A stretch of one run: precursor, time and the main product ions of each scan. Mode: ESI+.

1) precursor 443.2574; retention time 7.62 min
81.071 10
107.090 8
109.067 10
148.068 9
160.100 11
195.018 12
195.120 9
203.188 8
265.087 9
347.155 9
359.175 9
366.277 9
420.799 14
422.302 14
424.466 14
440.269 8
441.225 8
443.253 100

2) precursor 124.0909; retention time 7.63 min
82.075 11
107.067 10
115.972 6
124.089 100

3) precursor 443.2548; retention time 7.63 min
84.088 10
85.032 7
97.106 8
127.111 9
163.156 8
276.191 7
299.269 10
340.224 7
354.216 7
364.748 7
395.347 7
409.375 10
429.795 7
436.185 9
438.837 7
441.245 15
441.291 10
443.253 100

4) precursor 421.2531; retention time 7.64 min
83.095 4
85.104 8
95.089 8
97.105 12
98.989 15
99.084 5
132.088 5
135.097 6
151.148 6
155.014 100
165.048 5
173.017 6
180.095 4
180.997 6
219.030 5
227.027 4
267.268 14
404.830 6

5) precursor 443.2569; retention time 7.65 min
99.121 7
122.030 5
146.118 7
176.154 6
176.996 19
231.140 7
289.262 9
303.275 9
317.778 6
323.205 6
381.241 6
403.117 5
420.786 6
421.808 7
424.467 7
425.458 10
441.229 6
443.254 100

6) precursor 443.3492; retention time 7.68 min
80.953 50
95.094 48
109.067 77
113.028 48
117.078 68
124.091 70
161.139 61
177.003 100
186.040 57
258.004 52
261.249 73
279.158 52
321.279 55
384.301 59
394.450 77
408.371 57
421.796 59
441.308 70

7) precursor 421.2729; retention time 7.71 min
85.105 8
95.053 3
97.103 6
99.122 4
111.123 6
155.013 100
156.016 6
157.018 3
201.172 4
214.048 3
267.231 6
267.271 23
268.275 6
379.335 4
405.359 3
407.265 4
419.385 8
421.277 29

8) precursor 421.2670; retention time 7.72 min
84.095 5
85.105 6
95.091 12
98.988 6
109.100 6
110.102 5
132.111 7
151.145 6
155.012 100
155.183 5
189.167 6
219.118 5
267.272 18
268.272 11
321.120 5
364.155 5
407.316 6
421.264 19

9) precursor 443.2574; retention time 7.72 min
83.089 5
97.035 9
123.118 6
159.118 8
170.111 7
176.994 6
203.876 6
209.114 6
285.955 6
330.208 5
353.320 7
394.451 8
422.502 6
424.419 8
440.467 7
440.712 9
441.257 5
443.255 100

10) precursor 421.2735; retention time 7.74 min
81.074 8
83.089 5
85.105 7
86.071 5
93.077 6
95.090 26
97.106 18
98.989 6
125.136 6
127.145 5
154.986 6
155.013 100
266.262 6
267.247 5
267.275 35
268.245 5
268.279 6
421.268 20

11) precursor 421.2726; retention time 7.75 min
95.086 4
97.108 16
98.989 18
112.125 4
113.136 5
123.124 4
137.139 6
151.169 5
155.015 100
157.018 5
173.026 6
184.049 4
267.269 32
352.711 6
365.323 4
378.735 4
405.291 5
410.790 5

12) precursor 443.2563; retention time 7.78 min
81.076 4
95.091 5
109.033 5
130.059 6
145.125 6
176.995 7
183.138 4
289.260 4
347.260 4
367.334 4
370.278 4
379.287 4
397.291 7
424.448 7
429.777 5
440.377 6
441.352 5
443.253 100

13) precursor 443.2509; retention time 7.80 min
91.044 4
117.096 4
128.957 3
177.001 5
187.856 3
195.061 3
203.180 4
333.157 4
378.913 3
404.970 4
424.455 6
426.380 6
440.336 5
441.211 5
441.252 5
441.307 4
441.348 5
443.256 100

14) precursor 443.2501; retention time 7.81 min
95.090 3
166.824 4
176.994 5
242.235 2
261.186 4
315.173 3
385.238 4
421.308 6
423.377 3
425.461 5
427.316 4
428.748 3
430.790 3
440.352 3
440.439 3
441.287 2
441.361 12
443.253 100

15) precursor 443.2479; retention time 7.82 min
88.045 2
95.090 3
133.107 3
158.096 3
182.129 3
216.984 3
224.051 3
253.026 2
257.153 3
318.249 2
421.097 4
421.317 3
424.453 6
425.375 3
432.315 3
440.365 2
441.352 20
443.253 100

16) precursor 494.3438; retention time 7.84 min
104.111 29
140.075 14
142.030 17
155.013 31
184.079 21
198.049 21
203.185 14
322.347 100
323.351 17
332.818 19
340.357 34
341.358 15
453.073 14
453.339 44
454.376 17
478.368 21
491.278 18
492.355 32

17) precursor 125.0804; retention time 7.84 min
83.064 38
112.044 37
116.978 100

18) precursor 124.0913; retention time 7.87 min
83.063 4
97.079 2
116.977 3
124.091 100

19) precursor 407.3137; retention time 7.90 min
133.070 4
137.051 3
138.063 4
149.026 3
155.015 5
184.070 3
190.170 2
200.995 4
238.914 4
264.263 3
305.252 2
314.250 3
349.396 3
360.293 5
377.261 3
388.283 7
389.291 7
407.313 100

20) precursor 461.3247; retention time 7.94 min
83.085 10
155.016 12
253.009 7
265.063 7
265.259 7
267.278 7
268.104 12
279.226 7
301.253 9
312.338 8
419.259 8
421.281 18
438.786 7
440.400 11
441.799 8
444.803 8
459.329 8
461.327 100

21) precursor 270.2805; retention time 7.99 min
84.084 7
98.097 8
123.084 11
146.075 10
206.058 7
229.234 6
230.143 8
248.110 8
254.922 5
270.283 100

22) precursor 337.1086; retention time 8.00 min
83.095 10
124.129 8
129.132 6
153.129 5
173.128 6
218.870 5
244.132 6
251.170 10
255.139 6
291.187 6
308.905 11
317.287 8
318.293 7
321.277 9
335.160 13
335.287 5
337.106 100

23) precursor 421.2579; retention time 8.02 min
95.089 7
97.105 4
99.083 5
109.104 4
130.996 5
145.020 4
146.983 3
151.153 3
154.964 4
155.013 100
158.009 4
164.977 3
173.026 3
199.026 4
244.220 4
267.269 24
268.269 4
269.104 3

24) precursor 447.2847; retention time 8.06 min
141.944 6
154.982 9
187.039 36
243.929 7
304.299 8
306.749 6
336.286 6
376.150 8
404.312 6
421.374 9
429.340 8
429.365 6
444.250 13
445.188 5
445.255 23
445.310 9
445.455 6
447.286 100

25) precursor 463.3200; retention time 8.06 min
108.060 23
109.104 17
126.033 21
137.103 23
145.104 17
162.912 19
177.172 24
179.076 16
267.277 17
294.336 24
404.333 16
405.219 28
418.429 26
421.261 19
438.224 19
444.406 16
445.319 23
463.324 100

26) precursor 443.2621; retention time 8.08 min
125.138 35
155.972 22
175.112 30
176.969 22
176.993 100
187.038 44
300.257 21
358.695 24
394.442 20
418.486 19
422.238 19
423.321 35
424.461 20
426.469 18
440.370 22
441.218 22
441.258 18
441.292 27

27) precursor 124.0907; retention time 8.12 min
123.104 14
123.967 6
124.068 17
124.091 100

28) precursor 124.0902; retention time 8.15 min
83.069 4
124.090 100

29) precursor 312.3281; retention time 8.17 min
97.105 12
99.123 9
109.071 8
125.026 8
149.070 8
149.137 8
210.119 14
212.206 12
246.988 7
247.242 7
268.301 5
312.330 100

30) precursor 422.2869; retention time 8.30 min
83.089 9
89.063 7
95.091 23
98.989 19
109.104 6
111.122 12
123.126 9
146.119 7
155.013 100
158.959 6
181.076 9
199.004 7
221.069 8
252.879 7
267.224 7
267.269 46
268.276 7
268.308 7

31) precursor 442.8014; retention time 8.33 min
90.982 45
127.040 39
130.051 28
176.994 100
198.047 35
216.067 25
269.969 33
330.843 25
341.196 49
383.255 29
385.723 27
390.708 37
399.229 27
416.728 33
421.006 31
424.435 31
425.464 41
430.316 45

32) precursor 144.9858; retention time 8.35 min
85.042 14
104.954 6
121.970 100
130.027 8
131.966 11
132.967 6
135.970 5
144.985 36

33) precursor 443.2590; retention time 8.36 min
109.104 3
131.082 3
135.030 3
145.113 4
176.993 8
184.895 4
195.006 3
266.298 3
305.958 3
328.835 3
336.355 3
394.442 5
422.118 2
424.439 3
425.444 3
440.128 3
441.325 4
443.253 100

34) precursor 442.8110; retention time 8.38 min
114.042 32
122.097 47
170.045 29
176.992 90
177.997 29
181.003 25
195.108 29
253.093 49
257.026 28
311.145 34
360.075 29
375.378 37
383.277 26
394.428 25
424.451 100
426.227 38
440.376 31
441.272 44

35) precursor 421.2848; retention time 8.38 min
81.079 6
83.090 6
95.091 10
97.105 12
98.989 17
122.031 5
123.049 7
127.156 5
155.013 100
156.019 8
167.186 5
179.181 6
183.045 5
197.195 6
216.920 7
267.272 23
352.803 7
419.275 6

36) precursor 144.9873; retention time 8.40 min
103.055 4
117.978 3
121.968 100
131.967 14
144.986 24

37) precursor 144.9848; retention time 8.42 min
117.967 4
121.971 100
131.964 12
144.984 15

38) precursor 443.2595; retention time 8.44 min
94.069 3
97.111 5
158.970 3
160.133 3
176.992 5
183.040 3
184.888 4
202.008 4
207.027 2
257.102 4
292.296 2
313.277 3
409.361 2
424.454 4
441.147 3
441.294 4
441.361 5
443.254 100

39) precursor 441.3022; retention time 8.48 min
97.033 17
99.116 24
125.082 14
129.106 26
155.012 15
176.996 100
183.848 20
185.895 18
202.038 15
264.273 20
273.170 14
288.048 15
331.225 15
353.199 23
395.436 16
421.393 17
424.421 18
441.299 42

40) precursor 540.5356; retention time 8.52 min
104.111 25
135.121 7
184.076 21
252.271 6
264.243 5
264.271 31
280.269 9
282.280 39
283.287 10
284.302 8
285.299 7
298.274 6
300.292 46
302.305 5
520.510 9
538.424 25
538.524 19
540.536 100

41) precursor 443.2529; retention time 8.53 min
107.969 3
163.089 4
176.987 3
180.909 5
200.868 4
246.220 3
258.143 3
266.130 3
389.714 3
390.201 4
397.265 3
399.268 5
422.985 3
436.286 3
440.349 4
441.252 4
441.294 19
443.253 100

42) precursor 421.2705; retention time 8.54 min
85.102 7
98.988 11
123.124 8
146.985 11
149.025 13
155.012 100
216.019 8
267.271 36
268.262 9
307.145 9
363.317 7
372.359 7
379.257 10
384.298 7
389.716 8
405.315 8
419.269 8
419.294 8

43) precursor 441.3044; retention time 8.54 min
99.120 27
130.099 34
155.012 23
176.951 29
176.995 100
196.071 24
213.064 26
218.023 40
233.118 23
297.932 26
299.698 26
313.279 28
345.913 23
389.705 28
400.749 42
421.229 24
429.796 33
438.230 27

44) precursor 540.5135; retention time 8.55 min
104.111 9
252.266 13
264.271 36
265.270 18
280.264 9
282.281 49
283.283 14
284.296 25
285.298 10
298.273 12
300.292 100
301.295 12
302.291 8
520.425 9
520.504 16
521.517 7
538.420 61
538.521 50

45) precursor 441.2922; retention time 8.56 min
97.105 18
121.107 18
135.116 15
155.012 15
165.084 15
176.988 30
183.042 20
190.903 17
217.849 19
234.036 15
277.115 15
305.249 15
327.130 26
337.288 18
395.290 15
430.301 21
439.309 17
441.297 100

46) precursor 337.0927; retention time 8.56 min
80.950 58
111.086 75
198.147 100
213.044 67
269.253 47
315.091 78
335.146 58
335.379 56

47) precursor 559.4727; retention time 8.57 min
87.052 9
104.115 6
157.041 6
201.098 6
214.172 5
233.108 6
262.265 5
264.270 22
282.279 14
292.104 7
354.979 6
501.294 9
516.391 5
556.511 12
556.551 6
557.483 7
557.529 11
559.472 100

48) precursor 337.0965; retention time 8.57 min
210.195 100
213.119 60
223.992 67
267.146 67
275.140 53
275.164 77
276.875 80
321.329 87
335.157 57

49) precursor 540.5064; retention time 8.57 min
104.113 51
125.002 12
184.074 11
252.269 14
264.271 62
265.263 11
266.288 9
270.281 15
280.265 12
282.280 80
284.297 29
298.286 17
300.292 100
520.516 20
521.503 14
522.525 10
538.422 35
538.524 30

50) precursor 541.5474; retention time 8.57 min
104.116 10
184.073 8
252.272 10
264.268 42
265.271 8
272.263 6
280.265 6
282.280 50
283.281 8
284.295 22
299.276 6
300.293 100
301.293 23
520.509 11
521.509 8
538.422 27
538.526 14
539.525 13

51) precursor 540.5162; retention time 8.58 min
104.114 15
254.286 7
256.268 6
264.272 58
265.270 11
266.283 12
270.279 7
282.279 50
283.284 14
284.294 11
291.984 7
298.280 22
300.291 100
301.295 9
521.507 8
522.523 7
538.427 40
538.523 31

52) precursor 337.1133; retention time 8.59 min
83.090 100
123.082 76
174.080 66
199.032 59
220.868 69
291.133 55

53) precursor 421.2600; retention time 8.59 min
81.071 8
82.953 8
85.112 8
109.059 8
128.153 7
146.982 9
149.025 6
155.014 100
159.004 8
169.202 7
183.048 13
207.011 8
212.113 13
267.268 21
282.285 7
314.843 9
406.340 7
419.007 10

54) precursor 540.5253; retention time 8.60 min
85.106 5
97.101 6
104.108 11
184.889 6
264.272 40
265.274 8
270.280 6
282.280 69
283.287 20
284.298 15
298.273 9
300.291 100
301.294 28
520.508 11
521.517 7
538.325 6
538.419 36
538.518 26

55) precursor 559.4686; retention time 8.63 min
86.102 8
87.049 13
104.111 13
165.134 8
205.199 11
216.932 9
244.172 8
264.267 27
265.250 9
277.220 14
352.805 8
369.335 9
501.322 13
515.489 8
541.527 15
544.511 9
556.546 19
559.469 100

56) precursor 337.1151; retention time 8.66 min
139.110 57
143.000 67
149.135 87
205.016 57
251.176 57
289.079 63
306.105 100
317.283 97

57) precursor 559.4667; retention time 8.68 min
137.070 9
140.073 9
157.105 11
158.972 8
168.038 10
186.125 22
194.193 9
245.226 11
254.192 9
264.269 30
282.280 9
301.214 8
357.302 10
519.327 8
533.224 8
556.519 9
557.531 14
559.471 100

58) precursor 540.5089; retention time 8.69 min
83.091 8
104.113 20
184.075 16
254.252 6
264.268 36
265.253 5
270.281 13
282.279 75
283.275 12
284.301 27
298.271 9
300.292 100
301.292 16
499.273 9
520.513 16
522.532 6
538.415 15
538.516 39

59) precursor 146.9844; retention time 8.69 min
117.063 5
119.980 14
123.967 100
133.962 5
146.982 21

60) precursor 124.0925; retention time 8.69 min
83.066 3
102.958 1
107.065 1
107.111 1
124.091 100

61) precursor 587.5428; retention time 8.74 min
88.082 15
155.182 10
184.078 9
186.073 15
194.047 11
264.276 17
266.289 12
266.914 13
283.281 10
284.909 9
288.929 10
311.180 10
312.322 12
495.453 22
560.951 11
566.572 15
572.556 27
585.489 100

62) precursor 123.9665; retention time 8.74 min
83.068 26
107.063 22
123.968 100

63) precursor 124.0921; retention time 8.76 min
83.061 1
107.066 2
124.091 100

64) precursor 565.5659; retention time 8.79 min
104.113 26
175.139 13
226.956 29
250.255 17
262.258 17
264.269 74
265.279 40
266.271 15
280.265 35
282.279 100
283.287 28
298.275 25
310.313 64
313.236 18
327.336 28
358.311 17
500.520 19
565.559 58

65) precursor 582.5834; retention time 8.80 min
117.094 26
127.118 15
157.129 24
183.188 16
244.167 16
263.243 20
266.281 21
281.252 19
284.297 51
298.312 63
408.258 19
495.439 20
564.566 100
564.653 16
565.575 47
566.562 18
579.904 23
580.785 20

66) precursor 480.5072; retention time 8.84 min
83.054 61
84.103 50
122.096 56
133.087 56
189.106 53
200.207 72
221.116 58
256.265 86
287.882 58
312.324 75
346.788 56
418.438 56
462.102 53
465.447 72
477.478 50
477.828 67
478.381 67
478.418 100

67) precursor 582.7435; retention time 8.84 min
186.128 26
227.957 26
244.162 44
270.284 29
272.296 28
284.292 31
298.311 27
303.327 36
352.841 40
409.247 27
448.002 27
495.458 31
535.524 29
539.082 27
547.564 27
564.576 54
565.578 100
579.669 35

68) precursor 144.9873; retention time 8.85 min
116.974 4
121.969 100
123.970 7
125.970 3
131.949 3
131.967 14
144.986 37

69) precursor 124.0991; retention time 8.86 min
83.066 100
84.053 35
107.065 23
115.970 24
116.975 29

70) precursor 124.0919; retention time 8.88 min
83.069 3
116.976 1
124.090 100

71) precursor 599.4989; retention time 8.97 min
236.239 21
237.242 35
253.271 9
254.249 13
255.253 14
264.272 32
265.274 61
266.277 9
313.238 8
313.269 10
341.270 14
342.276 7
560.572 9
577.575 20
578.579 100
579.578 19
597.529 13
599.502 74

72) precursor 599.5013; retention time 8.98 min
236.238 38
237.245 48
238.249 11
253.272 10
255.248 9
262.254 10
264.270 51
265.276 61
266.274 36
283.286 12
313.272 14
341.272 18
578.578 71
579.580 16
596.533 9
597.521 9
597.555 10
599.497 100

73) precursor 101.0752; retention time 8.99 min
80.001 5
98.012 6
99.013 6
101.076 100

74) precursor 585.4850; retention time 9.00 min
104.111 1
170.027 1
243.221 1
282.283 1
299.143 1
303.233 1
305.252 1
337.082 1
347.935 1
516.080 1
567.502 1
582.508 1
582.554 1
582.891 1
583.381 1
583.492 2
583.545 1
585.486 100

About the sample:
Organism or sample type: Homo sapiens
Mass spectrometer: impact
Preparation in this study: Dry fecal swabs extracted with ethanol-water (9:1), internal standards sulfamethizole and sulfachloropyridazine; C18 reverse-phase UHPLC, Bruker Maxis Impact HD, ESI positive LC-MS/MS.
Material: feces
Extract: ethanol-water (9:1)
Method: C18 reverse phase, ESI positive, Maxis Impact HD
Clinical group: healthy
Time: day 6
Project: Malawi Legume Study
Repository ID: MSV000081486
